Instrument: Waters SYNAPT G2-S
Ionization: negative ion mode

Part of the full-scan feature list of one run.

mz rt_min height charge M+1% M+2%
158.9786 0.60 1.4e7 - - -
244.9634 0.60 4.4e6 - - -
304.9089 0.60 2.3e6 1 18 -
174.9560 0.60 1.6e6 - - -
272.9581 0.63 4.4e7 1 30 32
248.8998 0.67 6.8e5 - - -
195.0508 0.70 1.6e7 - - -
165.0405 0.70 3.2e6 - - -
251.0511 0.70 3.0e6 - - -
124.0073 0.70 2.9e6 - - -
135.0299 0.70 1.2e6 - - -
177.0396 0.70 7.1e5 - - -
181.0712 0.70 6.5e5 - - -
179.0558 0.74 1.8e6 - - -
124.9915 0.74 1.6e6 - - -
341.1077 0.74 1.3e6 - - -
149.0449 0.74 6.3e5 - - -
111.0088 0.78 2.4e7 1 6 1
154.9996 0.78 7.6e5 - - -
191.0197 0.81 1.6e8 1 6 -
147.0297 0.81 2.7e6 - - -
439.0834 0.81 1.6e6 - - -
130.9985 0.81 1.3e6 - - -
271.9901 0.81 1.0e6 - - -
176.9355 0.81 8.9e5 - - -
174.0412 0.81 6.8e5 - - -
188.0566 0.85 4.1e6 - - -
166.0179 0.85 4.0e6 - - -
245.0294 0.85 3.3e6 1 14 -
196.0280 0.85 2.2e6 - - -
189.0421 0.85 2.0e6 - - -
243.0609 0.85 1.9e6 - - -
213.0065 0.85 1.7e6 1 7 -
258.0251 0.85 1.4e6 - - -
224.0225 0.85 1.4e6 - - -
153.0238 0.85 1.2e6 - - -
164.9861 0.85 7.9e5 - - -
128.0356 0.85 6.7e5 - - -
194.9955 0.85 5.9e5 - - -
254.9806 0.88 2.1e7 1 8 7
